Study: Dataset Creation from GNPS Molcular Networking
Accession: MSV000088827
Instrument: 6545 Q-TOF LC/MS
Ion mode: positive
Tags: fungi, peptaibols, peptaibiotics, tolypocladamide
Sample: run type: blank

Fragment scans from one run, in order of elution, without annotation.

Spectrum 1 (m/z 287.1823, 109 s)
72.080/26.37;73.084/31.62;111.079/8.29;132.100/26.10;170.987/9.29;186.914/22.49;
260.852/5.07;270.169/13.42;271.171/10.57;272.116/1.07;287.178/100.00

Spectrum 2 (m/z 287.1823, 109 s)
55.053/95.51;84.994/25.98;134.989/72.80;140.915/87.99;140.942/2.26;142.907/100.00;
171.201/2.34;272.879/27.83

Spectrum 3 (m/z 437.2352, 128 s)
204.887/7.29;348.763/21.67;350.843/62.70;371.828/15.50;379.132/5.48;393.736/10.35;
400.815/14.47;419.178/19.63;420.770/11.41;437.234/100.00

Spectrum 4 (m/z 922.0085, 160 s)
565.957/22.75;919.633/3.57;922.012/100.00

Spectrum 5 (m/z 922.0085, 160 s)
288.003/7.51;407.930/6.27;635.979/6.43;651.190/4.92;671.636/1.00;880.902/10.05;
922.008/100.00

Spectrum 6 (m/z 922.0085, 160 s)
229.921/14.89;248.917/49.93;259.942/58.15;433.934/63.77;453.950/5.18;454.942/15.50;
545.949/10.23;565.959/36.01;580.984/48.66;583.971/11.73;640.675/7.92;657.975/27.03;
675.979/45.48;677.968/17.07;679.952/16.32;789.989/52.54;790.996/25.22;922.008/100.00

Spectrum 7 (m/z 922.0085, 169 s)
878.622/7.59;879.938/16.26;922.004/100.00

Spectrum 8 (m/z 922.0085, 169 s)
341.930/4.30;431.948/3.00;721.658/11.76;789.994/8.31;922.012/100.00

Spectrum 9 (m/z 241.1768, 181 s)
56.965/27.42;170.865/11.11;224.911/5.71;241.175/100.00

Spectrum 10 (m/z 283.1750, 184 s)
55.053/57.37;59.074/100.00;84.964/16.53;104.061/98.34;183.868/67.09;192.884/18.24

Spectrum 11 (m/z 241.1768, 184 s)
58.065/37.35;124.073/29.76;142.157/38.99;158.125/10.31;171.984/15.20;194.920/40.11;
198.188/10.82;212.162/26.49;223.919/16.36;241.176/100.00

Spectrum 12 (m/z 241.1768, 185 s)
55.054/50.10;60.055/25.54;68.982/13.31;84.961/14.00;106.073/100.00;126.875/14.04;
171.105/57.62

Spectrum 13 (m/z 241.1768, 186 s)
70.942/19.98;84.958/26.12;84.970/6.84;126.874/8.63;160.089/14.26;168.993/16.05;
170.864/8.54;200.823/5.28;200.925/26.66;224.916/7.56;241.179/100.00

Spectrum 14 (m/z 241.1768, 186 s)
81.070/100.00;200.105/41.21;213.130/73.49

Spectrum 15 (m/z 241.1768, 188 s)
124.940/20.48;127.992/17.42;143.043/20.53;143.859/63.87;156.886/6.27;186.100/3.42;
200.936/26.17;215.975/6.00;228.112/32.18;241.176/100.00

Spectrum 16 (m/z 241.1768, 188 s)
55.053/30.08;58.063/26.32;90.956/91.85;91.053/100.00;109.872/55.62;131.072/2.97;
154.077/16.93;181.917/55.47

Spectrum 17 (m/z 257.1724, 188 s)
64.928/61.33;72.936/90.04;113.032/28.91;127.054/24.95;127.862/100.00;127.886/6.92;
145.087/86.67;146.094/88.62;169.100/49.29;172.943/43.87;186.127/16.41;186.155/3.60

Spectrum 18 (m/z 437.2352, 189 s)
280.896/26.64;300.744/23.14;368.842/63.62;420.794/9.90;437.239/100.00

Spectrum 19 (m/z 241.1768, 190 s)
84.962/100.00;124.073/44.97;127.078/43.77;198.947/16.31;204.904/50.83;214.157/16.55;
222.915/63.33;241.178/39.94

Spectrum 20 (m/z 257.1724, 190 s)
85.065/30.03;100.930/11.08;114.956/20.83;119.127/8.55;165.970/54.88;173.941/3.61;
185.915/22.83;257.173/100.00

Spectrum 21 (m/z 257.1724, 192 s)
55.936/39.94;62.927/7.89;64.925/93.65;79.052/91.75;82.936/100.00;120.956/18.80;
153.071/5.49;180.920/9.47;212.167/19.41

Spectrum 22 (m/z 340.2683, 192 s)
59.049/100.00;60.053/4.52;117.091/24.27;240.090/8.51;252.877/7.18;273.107/7.66;
280.051/2.86;282.178/4.48;286.839/12.00;298.874/6.88

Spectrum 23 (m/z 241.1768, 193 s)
80.053/95.51;80.108/3.36;81.068/100.00;182.915/23.06;197.131/31.08

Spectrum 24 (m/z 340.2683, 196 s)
57.034/3.67;59.050/100.00;73.065/4.10;117.092/31.49;151.075/8.72;167.031/8.73;
175.094/2.62;206.033/16.09;219.104/13.26;281.105/3.99;309.125/2.11

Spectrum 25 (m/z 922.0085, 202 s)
354.158/13.94;789.993/5.44;922.015/100.00

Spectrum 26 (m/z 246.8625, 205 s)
124.075/58.45;128.871/69.68;149.094/55.76;156.866/9.88;172.863/100.00;174.093/56.49;
184.114/26.15;215.787/72.75;230.188/28.15

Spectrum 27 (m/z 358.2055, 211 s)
80.950/26.42;89.062/54.98;99.989/56.35;103.039/8.84;143.089/8.58;214.930/36.28;
226.891/89.84;239.144/26.03;244.083/100.00;284.312/13.46;284.852/24.56;298.853/15.09;
306.266/10.94;343.192/62.84

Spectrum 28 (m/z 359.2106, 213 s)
145.103/10.34;200.144/48.85;214.919/13.29;224.856/27.51;255.081/20.68;297.221/2.39;
314.861/16.53;359.214/100.00

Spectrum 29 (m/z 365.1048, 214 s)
90.977/39.14;164.116/12.98;185.049/4.18;203.051/30.52;276.810/40.19;285.185/100.00;
288.866/53.86;294.846/59.18;337.161/43.48

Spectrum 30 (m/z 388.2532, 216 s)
89.058/69.92;91.077/100.00;114.073/5.85;133.087/55.22;177.115/34.20;236.942/66.60;
237.080/11.58;239.146/50.83;304.803/21.08;355.819/7.61;372.787/15.36;372.973/21.04;
373.076/48.61;373.154/57.76

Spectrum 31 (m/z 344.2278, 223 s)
84.959/73.39;140.915/4.53;169.063/96.53;172.887/57.08;188.836/63.09;209.096/70.61;
236.876/100.00;315.147/13.90

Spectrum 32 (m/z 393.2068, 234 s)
169.086/100.00;224.074/14.66;227.127/13.12;263.830/8.63;339.237/56.49

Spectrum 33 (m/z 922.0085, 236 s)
249.925/3.16;677.984/10.19;789.974/5.39;832.716/18.15;922.008/100.00

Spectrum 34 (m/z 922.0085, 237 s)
779.601/4.59;784.402/2.84;845.796/14.09;922.011/100.00

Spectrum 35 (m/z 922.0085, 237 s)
72.032/22.58;189.942/14.94;189.958/4.95;299.933/9.99;340.930/10.55;343.166/5.39;
565.960/64.79;655.970/15.70;659.979/14.79;676.001/9.91;677.978/48.36;678.035/2.80;
759.410/38.57;789.470/8.71;789.992/31.67;922.020/100.00

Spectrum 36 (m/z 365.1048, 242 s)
101.059/20.07;103.042/18.03;129.056/41.92;162.099/100.00;185.040/41.46;217.122/41.02;
218.912/41.63;289.763/8.51;323.837/24.44;365.104/76.86

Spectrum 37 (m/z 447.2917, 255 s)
129.447/16.88;447.293/100.00

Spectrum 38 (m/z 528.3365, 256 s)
159.098/81.79;174.129/33.76;182.094/83.59;198.129/21.88;303.753/23.24;315.187/86.77;
324.752/28.42;344.222/49.88;355.222/19.38;371.247/36.55;456.246/50.20;457.245/57.71;
495.276/63.92;497.282/75.49;498.306/37.28;499.296/19.27;500.292/42.41;512.299/74.07;
513.304/100.00;514.223/22.38;514.302/20.36;528.341/95.41

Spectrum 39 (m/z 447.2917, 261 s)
158.958/43.92;210.123/15.22;221.049/74.02;280.850/34.16;342.885/81.54;393.206/24.51;
430.286/39.82;447.296/100.00

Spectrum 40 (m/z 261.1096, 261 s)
105.071/23.83;145.100/40.78;159.118/49.34;160.081/36.56;160.912/92.42;160.944/11.00;
174.882/100.00

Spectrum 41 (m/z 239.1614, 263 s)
67.055/59.23;71.094/7.74;158.162/3.70;222.871/34.57;222.911/90.43;239.163/100.00

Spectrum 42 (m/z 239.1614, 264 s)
72.081/100.00;84.961/48.56;138.902/30.86;176.910/43.58;212.144/28.66

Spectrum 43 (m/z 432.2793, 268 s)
89.061/100.00;133.086/47.07;143.072/9.30;276.894/18.58;279.923/7.48;314.784/6.02;
327.090/9.50;327.197/9.30;377.122/10.15;393.134/6.83;408.191/14.03;415.252/3.22

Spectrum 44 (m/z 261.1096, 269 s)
60.046/100.00;105.070/33.75;111.081/87.04;174.881/33.98;203.081/18.49;218.877/13.57;
244.210/33.19;261.109/66.20

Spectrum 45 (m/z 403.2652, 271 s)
81.069/41.48;82.957/6.19;142.937/55.57;239.084/22.33;249.023/7.77;263.077/12.66;
288.180/4.86;300.061/25.24;403.266/100.00

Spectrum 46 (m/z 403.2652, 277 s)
56.965/13.22;58.960/12.29;72.937/17.35;82.038/10.55;104.044/7.76;123.985/21.04;
142.080/35.52;174.129/100.00;174.786/2.06;175.131/11.88;188.918/23.03;218.872/18.31;
246.878/8.70;272.177/37.92;275.091/15.89;323.131/26.68;331.811/11.30;403.270/66.94

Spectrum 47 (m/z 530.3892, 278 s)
59.050/36.77;67.016/30.98;85.066/31.20;89.062/47.46;90.066/15.89;117.091/82.81;
175.132/100.00;206.149/16.70;233.176/24.84;343.026/4.18;353.269/8.12;385.209/29.93;
396.819/23.67;469.116/6.43;513.032/4.00

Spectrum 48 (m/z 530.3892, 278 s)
59.050/100.00;274.824/13.67;277.998/16.99;333.275/27.10;407.762/18.92;420.789/12.55

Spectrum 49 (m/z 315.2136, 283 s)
69.070/3.00;102.090/9.25;126.129/1.55;143.088/19.07;143.131/1.05;228.066/7.54;
242.126/3.05;242.869/8.76;246.807/4.68;253.194/2.76;254.161/6.01;257.151/5.26;
269.193/11.16;271.114/6.55;271.134/0.92;271.174/4.47;274.132/0.77;297.189/2.58;
315.216/100.00

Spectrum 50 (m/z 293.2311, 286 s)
59.049/100.00;100.038/17.81;112.083/4.20;137.023/12.04;167.085/13.45;189.874/15.47;
191.127/8.76

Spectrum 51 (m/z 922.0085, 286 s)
236.957/6.86;382.967/14.95;441.991/9.45;789.986/4.24;849.878/5.05;922.011/100.00

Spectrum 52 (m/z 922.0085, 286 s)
256.966/6.51;321.930/26.42;345.971/23.25;433.942/30.88;472.938/35.42;565.957/7.51;
677.965/13.96;678.979/5.05;769.982/6.16;789.993/95.85;791.002/4.17;922.008/100.00

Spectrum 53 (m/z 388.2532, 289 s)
70.914/13.84;123.011/100.00;123.048/2.49;123.080/28.20;188.144/76.61;211.072/19.12;
212.133/14.03;220.091/13.34;223.045/51.71;258.983/3.04

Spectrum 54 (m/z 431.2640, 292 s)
85.065/34.94;87.045/9.47;89.058/75.00;133.085/100.00;177.110/39.60;180.900/14.53;
366.424/12.25;393.130/33.47;395.068/14.73;412.785/9.85;415.253/21.11;415.855/16.43

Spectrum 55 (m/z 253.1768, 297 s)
69.071/63.96;97.064/79.00;168.079/26.37;183.114/36.55;225.183/14.12;253.173/100.00

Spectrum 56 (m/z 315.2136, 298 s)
64.978/10.94;84.082/6.40;89.061/16.33;109.101/35.52;163.072/20.47;165.092/29.39;
176.872/9.89;212.199/8.32;259.797/6.76;269.191/5.26;271.201/3.72;272.215/10.02;
315.212/100.00

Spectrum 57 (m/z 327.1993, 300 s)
69.072/11.98;160.121/82.23;163.111/34.91;171.117/48.63;173.077/38.40;185.134/24.79;
187.111/93.80;197.098/42.43;213.126/36.74;214.915/24.68;221.095/60.11;225.163/65.87;
240.026/16.75;255.177/72.95;256.855/30.13;265.194/84.23;282.155/17.61;282.172/14.81;
283.208/60.60;284.173/42.11;299.980/8.54;311.201/100.00

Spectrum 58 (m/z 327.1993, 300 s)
117.071/27.42;120.907/29.96;129.070/46.83;140.893/19.09;153.068/31.74;154.075/38.77;
169.102/50.54;170.110/16.05;182.106/48.97;207.117/57.76;209.097/78.52;210.104/32.10;
215.145/100.00;270.848/9.74

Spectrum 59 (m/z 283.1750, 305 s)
55.055/100.00;104.959/47.46;109.064/47.92;158.073/33.50;171.078/27.20;209.133/26.27;
210.122/18.20;223.114/56.35;251.966/75.20

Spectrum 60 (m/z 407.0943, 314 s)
98.067/27.98;137.137/3.97;287.143/29.44;351.297/11.55;369.137/19.84;407.095/100.00
